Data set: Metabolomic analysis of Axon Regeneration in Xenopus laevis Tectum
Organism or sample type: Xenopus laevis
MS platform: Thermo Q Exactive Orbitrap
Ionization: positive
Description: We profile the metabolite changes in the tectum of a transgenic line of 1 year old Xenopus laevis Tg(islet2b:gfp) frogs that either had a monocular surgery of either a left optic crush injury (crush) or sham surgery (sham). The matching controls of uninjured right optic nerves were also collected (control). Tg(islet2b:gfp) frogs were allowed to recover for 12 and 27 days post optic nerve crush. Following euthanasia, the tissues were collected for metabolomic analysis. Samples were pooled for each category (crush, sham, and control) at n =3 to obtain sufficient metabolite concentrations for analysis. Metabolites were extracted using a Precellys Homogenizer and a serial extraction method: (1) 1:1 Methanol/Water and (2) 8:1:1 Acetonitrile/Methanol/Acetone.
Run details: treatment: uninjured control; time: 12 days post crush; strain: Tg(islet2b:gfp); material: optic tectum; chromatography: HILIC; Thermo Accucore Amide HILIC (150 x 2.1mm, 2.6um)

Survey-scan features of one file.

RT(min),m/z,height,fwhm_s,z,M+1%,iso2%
1.18,87.1003,1.4e6,4,-,-,-
1.18,576.4093,1.4e6,4,1,33,-
1.18,212.1489,1.3e6,4,-,-,-
1.18,179.0635,1.3e6,4,-,-,-
1.18,299.1207,1.3e6,4,1,17,-
1.18,119.1180,1.3e6,4,-,-,-
1.18,393.2086,1.3e6,4,1,21,-
1.18,155.1443,1.3e6,4,-,-,-
1.18,532.3830,1.2e6,4,1,27,-
1.18,125.1074,1.2e6,4,-,-,-
1.18,195.1225,1.2e6,4,-,-,-
1.18,482.4041,1.2e6,4,1,27,-
1.23,104.1072,4.6e6,6,-,-,-
1.51,104.1071,6.3e6,6,-,-,-
1.51,86.0968,1.3e6,3,-,-,-
1.51,146.1172,1.2e6,4,-,-,-
1.56,83.0608,1.5e6,9,-,-,-
1.60,104.1071,6.9e6,3,1,0,-
1.62,74.0969,3.1e6,4,-,-,-
1.72,284.3304,3.4e7,3,1,30,3
1.72,104.1072,1.4e7,4,-,-,-
1.72,74.0970,6.0e6,5,1,12,-
1.72,86.0968,3.5e6,4,-,-,-
1.72,102.0915,2.3e6,12,-,-,-
1.76,284.3305,5.0e7,3,1,21,2
1.76,332.3303,5.7e6,6,1,24,3
1.76,304.2992,5.5e6,6,1,23,2
1.76,279.0928,4.9e6,4,1,17,1
1.76,256.2993,4.5e6,6,1,17,1
1.76,476.3053,4.5e6,6,1,21,3
1.76,432.2792,4.3e6,6,1,20,2
1.76,388.2530,4.3e6,6,1,17,2
1.76,344.2270,4.1e6,6,1,14,1
1.76,205.0791,4.1e6,5,1,11,4
1.76,520.3314,4.0e6,6,1,22,3
1.76,83.0608,3.6e6,8,-,-,-
1.76,146.1173,3.5e6,4,1,6,-
1.76,105.1106,3.4e6,4,1,3,-
1.76,298.3098,3.3e6,6,1,19,2
1.76,300.2010,3.3e6,6,1,11,-
1.76,113.1075,2.6e6,5,1,6,-
1.76,88.1126,2.4e6,4,-,-,-
1.76,256.1749,2.0e6,6,1,9,-
1.76,133.0759,1.7e6,5,1,7,-
1.76,95.0608,1.6e6,4,-,-,-
1.76,180.0587,1.6e6,6,1,9,4
1.76,300.3254,1.5e6,6,1,21,-
1.76,305.1564,1.5e6,6,1,13,-
1.76,261.1303,1.3e6,6,1,11,-
1.86,104.1071,9.6e6,4,1,1,1
1.86,74.0969,5.7e6,4,1,12,-
1.90,284.3304,6.4e7,4,1,20,2
1.90,74.0970,1.5e7,5,1,5,-
1.90,332.3302,7.5e6,4,1,24,3
1.90,304.2990,7.0e6,4,1,23,3
1.90,279.0926,6.7e6,4,1,18,2
1.90,256.2992,5.9e6,4,1,17,2
1.90,205.0790,5.4e6,4,1,12,-
1.90,146.1173,4.8e6,4,1,7,-
1.90,298.3097,4.5e6,4,1,19,2
1.90,105.0425,4.2e6,5,1,4,-
1.90,344.2269,3.7e6,4,1,16,-
1.90,388.2529,3.7e6,4,1,16,2
1.90,300.2009,3.4e6,4,1,13,-
1.90,564.3573,3.1e6,7,1,25,5
1.90,316.2110,3.1e6,5,1,18,-
1.90,113.1074,2.7e6,3,1,7,-
1.90,256.1748,2.4e6,4,1,10,-
1.90,105.1105,2.3e6,4,1,4,-
1.90,180.0586,2.2e6,4,1,7,-
1.90,300.3253,2.1e6,5,1,20,-
1.90,608.3832,1.9e6,6,1,29,5
1.90,305.1563,1.9e6,4,1,14,-
1.90,261.1302,1.8e6,4,1,9,-
1.90,324.1503,1.8e6,5,1,19,-
1.90,133.0758,1.8e6,4,1,7,-
1.90,125.1073,1.5e6,4,1,5,-
1.90,217.1042,1.5e6,4,1,7,-
1.90,88.1125,1.5e6,4,1,5,-
1.90,318.2914,1.4e6,4,1,20,26
1.90,118.1227,1.3e6,4,1,5,-
1.90,167.1540,1.2e6,4,1,9,8
1.90,79.9902,1.2e6,5,-,-,-
1.93,104.1071,1.8e7,3,1,0,-
1.93,83.0607,7.4e6,3,1,4,-
2.02,284.3305,6.0e7,4,1,20,2
2.02,83.0609,1.4e7,3,-,-,-
2.02,104.1073,1.1e7,3,-,-,-
2.02,74.0970,9.3e6,3,-,-,-
2.02,279.0928,8.9e6,4,1,20,2
2.02,205.0791,6.3e6,4,1,12,4
2.02,304.2992,6.2e6,4,1,20,2
2.02,136.0616,5.9e6,3,-,-,-
2.02,316.2112,5.6e6,4,1,17,-
2.02,256.2993,5.3e6,4,1,16,-
2.02,298.3098,3.8e6,4,1,19,-
2.02,146.1173,3.4e6,4,1,7,-
2.02,344.2271,3.2e6,4,1,14,-
2.02,300.2010,3.1e6,4,1,13,-
2.02,180.0587,2.9e6,4,1,7,-
2.02,388.2531,2.8e6,4,1,18,-
2.02,432.2793,2.5e6,4,1,19,-
2.02,95.0607,2.3e6,3,-,-,-
2.02,133.0759,2.3e6,4,1,7,-
2.02,256.1750,2.3e6,4,1,10,-
2.02,113.1075,2.2e6,4,1,7,-
2.02,123.0791,2.1e6,4,-,-,-
2.02,324.1505,2.1e6,4,1,19,-
2.02,125.1073,2.1e6,4,1,6,-
2.02,300.3254,1.9e6,4,1,20,-
2.02,318.2915,1.4e6,4,1,23,33
2.02,212.1489,1.4e6,4,1,7,-
2.02,198.0974,1.3e6,4,-,-,-
2.02,305.1564,1.3e6,4,1,14,-
2.02,195.1225,1.2e6,4,-,-,-
2.02,352.1817,1.2e6,4,1,25,-
2.04,83.0607,5.7e6,5,-,-,-
2.07,83.0607,4.4e6,4,-,-,-
2.14,83.0607,6.3e7,3,-,-,-
2.14,136.0614,2.0e7,7,-,-,-
2.14,74.0969,1.2e7,5,-,-,-
2.14,95.0606,6.7e6,4,-,-,-
2.14,205.0788,3.5e6,4,-,-,-
2.14,102.0915,3.0e6,4,-,-,-
2.14,608.3831,2.1e6,9,-,-,-
2.14,146.1172,2.0e6,4,1,10,-
2.14,564.3572,2.0e6,8,1,24,-
2.14,476.3050,1.9e6,9,-,-,-
2.14,520.3311,1.8e6,9,1,29,-
2.14,125.1072,1.7e6,4,-,-,-
2.14,180.0585,1.7e6,8,1,7,5
2.14,113.1073,1.5e6,9,1,7,-
2.14,133.0757,1.3e6,9,-,-,-
2.16,83.0607,7.4e7,5,-,-,-
2.19,83.0607,9.5e7,4,-,-,-
2.21,83.0607,1.0e8,4,-,-,-
2.21,74.0969,2.3e7,8,1,4,-
2.21,104.1071,1.3e7,4,1,7,-
2.21,95.0606,1.2e7,9,-,-,-
2.21,81.0451,1.1e7,5,-,-,-
2.21,279.0924,8.6e6,9,1,19,2
2.21,256.2990,5.1e6,9,-,-,-
2.21,205.0788,3.7e6,5,1,12,-
2.21,87.0920,3.7e6,13,1,4,-
2.21,324.1500,3.2e6,9,1,22,-
2.21,300.2007,2.5e6,9,-,-,-
2.21,344.2267,2.5e6,9,-,-,-
2.21,388.2527,2.3e6,9,-,-,-
2.21,300.3251,2.2e6,9,1,19,-
2.21,652.4093,2.1e6,9,1,33,8
2.21,432.2789,1.9e6,9,1,24,-
2.21,256.1746,1.8e6,9,1,13,-
2.21,177.0878,1.6e6,10,1,6,-
2.23,83.0607,9.6e7,4,1,0,-
2.23,284.3302,6.7e7,9,1,20,2
2.23,332.3299,3.6e7,5,1,25,3
2.23,136.0614,2.1e7,9,1,5,-
2.23,360.3611,1.3e7,8,1,27,3
2.23,304.2988,7.2e6,9,1,24,3
2.23,86.0968,6.2e6,5,1,6,2
2.23,298.3094,3.9e6,9,-,-,-
2.23,696.4354,1.9e6,8,1,32,9
2.23,318.2911,1.8e6,9,1,17,24
2.23,105.0424,1.7e6,5,-,-,-
2.23,352.1812,1.7e6,10,1,24,-
2.23,125.1071,1.7e6,5,-,-,-
2.23,212.1486,1.3e6,10,1,12,-
2.28,83.0607,9.5e7,6,1,0,-
2.28,83.0607,9.0e7,4,1,0,-
2.28,81.0451,1.3e7,12,1,4,-
2.31,83.0607,9.0e7,5,-,-,-
2.31,95.0606,9.7e6,3,-,-,-
2.33,83.0607,8.3e7,4,-,-,-
2.35,123.0789,5.2e6,4,-,-,-
2.37,83.0607,8.4e7,5,-,-,-
2.40,138.0658,1.3e6,19,-,-,-
2.42,83.0607,9.5e7,8,-,-,-
2.42,104.1071,4.5e6,18,-,-,-
2.47,83.0607,9.0e7,4,-,-,-
2.47,82.0529,6.1e6,29,1,4,12
2.51,81.0451,1.3e7,8,1,4,-
2.51,95.0606,1.1e7,10,-,-,-
2.54,332.3299,3.1e7,7,1,25,3
2.54,74.0969,1.8e7,13,-,-,-
2.54,104.1071,1.0e7,5,1,5,-
2.54,136.0614,9.6e6,7,-,-,-
2.54,360.3611,9.3e6,7,1,27,3
2.54,337.2393,8.6e6,7,1,9,-
2.54,279.0923,8.2e6,7,1,19,1
2.54,316.2107,5.7e6,7,1,18,1
2.54,86.0968,3.7e6,6,1,6,-
2.54,324.1500,3.0e6,7,1,22,-
2.54,300.3250,2.0e6,9,-,-,-
2.54,300.2006,1.7e6,7,-,-,-
2.54,352.1812,1.6e6,6,1,26,-
2.54,318.2911,1.5e6,14,-,-,-
2.54,388.2526,1.3e6,7,1,20,-
2.56,284.3301,5.5e7,14,1,20,2
2.56,304.2987,6.6e6,7,1,22,2
2.56,256.2989,4.1e6,9,1,20,2
2.56,298.3094,3.3e6,8,-,-,-
2.56,346.3092,2.6e6,7,1,26,4
2.56,146.1171,1.4e6,7,1,9,-
2.58,83.0607,9.9e7,8,1,4,-
2.58,95.0606,1.2e7,15,1,6,-
2.58,137.0454,8.0e6,4,-,-,-
2.59,836.5196,2.8e6,24,1,55,-
2.59,272.2574,1.9e6,14,1,18,-
2.61,83.0607,9.5e7,4,1,4,-
2.61,154.0718,3.4e6,5,-,-,-
2.63,83.0607,8.8e7,6,-,-,-
2.63,81.0451,1.3e7,6,1,5,1
2.63,123.0790,5.5e6,9,-,-,-
2.65,83.0607,8.3e7,4,-,-,-
2.66,81.0451,1.3e7,5,1,5,-
2.68,83.0607,8.1e7,4,-,-,-
2.70,332.3299,1.8e7,4,-,-,-
2.73,83.0607,9.6e7,9,-,-,-
2.73,81.0451,1.5e7,14,-,-,-
2.73,95.0606,1.2e7,14,-,-,-
2.73,82.0530,6.3e6,16,1,4,-
2.73,138.0658,1.5e6,156,-,-,-
2.75,137.0454,2.4e7,6,1,8,-
2.75,123.0789,6.0e6,6,-,-,-
2.77,104.1071,6.3e6,5,-,-,-
2.79,137.0454,3.7e7,9,1,5,-
2.79,154.0719,6.7e6,19,1,5,-
2.79,182.1031,5.9e6,26,1,7,-
2.79,178.0718,4.2e6,19,1,7,-
2.80,83.0607,9.1e7,7,-,-,-
2.87,284.3301,4.4e7,4,-,-,-
2.87,332.3299,1.2e7,6,-,-,-
2.87,146.1171,2.4e6,7,1,7,-
2.87,764.5202,1.3e6,28,-,-,-
2.91,83.0607,9.8e7,6,-,-,-
2.91,81.0451,1.4e7,5,-,-,-
2.91,95.0606,1.1e7,14,-,-,-
2.91,82.0530,6.1e6,9,1,5,-
2.93,284.3302,4.0e7,6,-,-,-
2.93,86.0968,3.8e6,7,1,7,-
2.96,81.0451,1.3e7,12,-,-,-
2.96,123.0789,5.7e6,5,-,-,-
3.03,284.3301,3.3e7,6,-,-,-
3.03,332.3299,5.5e6,9,-,-,-
3.03,154.0719,2.8e6,12,-,-,-
3.07,83.0607,7.9e7,4,-,-,-
3.10,81.0451,1.1e7,4,-,-,-
3.12,83.0607,8.2e7,3,-,-,-
3.14,95.0606,1.2e7,6,-,-,-
3.15,284.3302,4.3e7,5,1,20,-
3.15,74.0969,9.0e6,19,-,-,-
3.15,332.3300,5.8e6,6,-,-,-
3.15,114.0662,2.0e6,13,1,6,-
3.15,348.2092,1.4e6,13,1,22,5
3.15,130.1588,1.4e6,22,1,8,-
3.17,83.0607,9.2e7,8,-,-,-
3.19,81.0452,1.3e7,4,-,-,-
3.22,83.0607,8.6e7,6,-,-,-
3.29,83.0607,8.6e7,4,-,-,-
3.31,81.0451,1.3e7,19,-,-,-
3.31,95.0606,1.0e7,9,-,-,-
3.31,123.0789,4.9e6,20,-,-,-
3.33,832.5823,2.5e6,23,1,52,-
3.33,804.5511,1.9e6,23,1,54,-
3.33,834.5992,1.3e6,22,1,56,-
3.33,809.5871,1.3e6,22,-,-,-
3.38,83.0607,8.5e7,7,-,-,-
3.38,100.1122,7.2e6,36,-,-,-
3.43,83.0607,9.2e7,5,-,-,-
3.45,732.5513,2.6e7,14,1,46,7
3.45,760.5827,1.8e7,14,1,47,11
3.45,806.5668,1.3e7,22,1,50,15
3.45,758.5670,5.8e6,15,1,45,-
3.45,780.5513,5.1e6,20,1,49,-
3.45,782.5675,4.7e6,19,1,48,7
3.45,730.5357,3.0e6,16,1,41,-
3.45,746.6034,2.5e6,16,1,52,11
3.45,786.5983,1.8e6,15,1,43,-
3.45,81.3937,1.3e6,6,-,-,-
3.45,744.5876,1.2e6,15,1,40,-
3.47,284.3301,1.7e7,5,-,-,-
3.47,100.1122,8.7e6,6,-,-,-
3.47,104.1071,1.5e6,20,-,-,-
3.48,95.0606,8.0e6,5,-,-,-
3.50,81.0451,1.2e7,8,-,-,-
3.55,83.0607,7.9e7,8,-,-,-
3.55,81.0451,1.2e7,4,-,-,-
3.61,123.0789,4.7e6,10,-,-,-
3.62,83.0607,8.6e7,7,-,-,-
3.64,100.1122,1.4e7,18,-,-,-
3.64,526.2910,1.2e7,18,1,30,4
3.64,502.2910,4.2e6,18,1,28,3
3.64,329.3150,3.5e6,21,1,20,-
3.64,687.4300,2.0e6,24,-,-,-
3.64,665.4168,1.9e6,20,2,71,-
3.64,643.4038,1.7e6,18,2,64,-
3.64,500.2753,1.7e6,21,1,31,5
3.64,621.3909,1.4e6,22,2,61,-
3.68,81.0451,1.2e7,6,-,-,-
3.68,301.2838,4.5e6,6,-,-,-
3.73,102.1278,8.7e6,6,-,-,-
3.75,568.3378,7.5e6,22,-,-,-
3.75,301.2838,6.7e6,18,1,18,1
3.75,709.4430,2.3e6,24,2,65,-
3.75,141.1382,1.9e6,40,1,10,-
3.75,731.9578,1.5e6,22,2,46,-
3.75,687.9317,1.3e6,26,2,41,-
3.78,83.0607,8.3e7,8,-,-,-
3.78,123.0789,4.7e6,39,-,-,-
3.80,100.1122,1.2e7,8,-,-,-
3.83,81.0451,1.3e7,22,-,-,-
3.85,569.3412,2.3e6,22,1,18,-
3.87,83.0607,8.6e7,8,-,-,-
3.87,522.3536,1.7e7,20,1,28,4
3.87,496.3380,1.3e7,20,-,-,-
3.87,494.3224,1.1e7,20,1,26,4
3.87,544.3378,3.8e6,20,1,27,5
3.87,542.3222,2.2e6,20,1,29,-
3.87,753.9709,1.2e6,21,2,48,-
3.89,102.1278,1.9e7,6,-,-,-
3.89,118.1225,3.5e6,7,-,-,-
3.94,284.3301,8.4e6,19,-,-,-
3.94,497.3414,3.5e6,19,1,14,2
3.94,797.4953,2.2e6,14,2,74,-
3.94,775.4822,1.8e6,18,2,75,-
3.94,731.4560,1.8e6,23,-,-,-
3.94,753.4692,1.7e6,20,-,-,-
3.94,158.1535,1.5e6,22,1,9,-
3.97,95.0606,1.0e7,10,-,-,-
3.97,113.1073,4.1e6,8,-,-,-
3.99,102.1278,2.1e7,26,1,0,-
3.99,819.5083,1.5e6,14,-,-,-
3.99,841.5212,1.4e6,13,-,-,-
3.99,103.1312,1.3e6,36,-,-,-
3.99,863.5342,1.3e6,9,2,83,-
4.01,83.0607,8.6e7,5,-,-,-
4.08,74.0969,7.9e6,15,-,-,-
4.08,202.1795,4.8e6,8,-,-,-
4.11,83.0607,8.7e7,6,-,-,-
4.13,113.1073,6.1e6,9,-,-,-
4.15,83.0607,7.9e7,3,-,-,-
4.18,83.0607,8.7e7,10,-,-,-
4.18,81.0451,1.2e7,7,-,-,-
4.18,95.0606,1.0e7,12,-,-,-
4.18,118.1226,8.8e6,7,-,-,-
4.20,210.1329,1.4e7,5,-,-,-
4.22,570.2808,4.5e6,23,1,32,5
4.22,111.0917,1.3e6,47,-,-,-
4.23,118.1226,1.2e7,7,-,-,-
4.23,284.3302,8.2e6,7,-,-,-
4.25,81.0452,1.3e7,4,-,-,-
4.29,153.0897,2.1e6,23,-,-,-
4.29,337.1452,1.2e6,26,1,21,-
4.30,74.0969,1.3e7,15,-,-,-
4.34,83.0607,7.3e7,4,-,-,-
4.34,211.1363,1.7e6,25,1,4,-
4.36,83.0608,8.2e7,5,-,-,-
4.36,95.0606,1.0e7,6,-,-,-
4.37,74.0969,1.3e7,5,-,-,-
4.39,83.0607,8.0e7,4,-,-,-
4.39,118.1226,9.3e6,5,-,-,-
4.41,81.0451,1.2e7,7,-,-,-
4.41,74.0969,1.2e7,5,-,-,-
4.43,210.1330,2.1e7,21,-,-,-
4.43,118.1226,1.1e7,9,-,-,-
4.43,88.0760,3.3e6,17,-,-,-
4.44,102.1279,7.4e6,20,-,-,-
4.44,104.1071,4.5e6,13,-,-,-
4.44,123.0789,4.2e6,4,-,-,-
4.46,83.0607,8.5e7,3,-,-,-
4.46,81.0451,1.3e7,4,-,-,-
4.50,74.0969,1.6e7,4,-,-,-
4.51,104.1071,7.1e7,3,1,11,-
4.55,83.0607,8.6e7,10,-,-,-
4.58,104.1070,1.1e8,5,1,7,-
4.58,74.0969,1.6e7,26,-,-,-
4.62,81.0451,1.3e7,17,-,-,-
4.62,123.0789,4.2e6,30,-,-,-
4.62,97.0398,3.0e6,174,-,-,-
4.64,104.1071,2.0e8,3,1,13,-
4.64,83.0607,7.6e7,4,-,-,-
4.64,74.0969,1.1e7,3,-,-,-
4.65,104.1071,3.0e8,4,1,8,-
4.67,104.1070,2.4e8,5,1,10,-
4.67,95.0606,1.2e7,5,-,-,-
4.67,102.0551,4.0e6,46,-,-,-
4.69,104.1070,3.3e8,4,1,8,-
4.69,83.0607,7.4e7,5,-,-,-
4.69,105.1041,1.6e6,7,-,-,-
4.71,104.1071,4.5e8,3,1,5,-
4.71,116.1069,3.2e6,10,1,6,-
4.71,166.0858,2.6e6,13,1,9,-
4.72,83.0607,7.6e7,8,-,-,-
4.74,81.0451,1.0e7,7,-,-,-
4.76,104.1070,2.7e8,4,1,8,-
4.76,83.0607,9.0e7,8,-,-,-
4.79,104.1070,4.9e8,6,1,6,-
4.81,81.0451,1.0e7,13,-,-,-
4.81,100.1123,2.5e6,18,-,-,-
4.83,83.0607,8.6e7,4,-,-,-
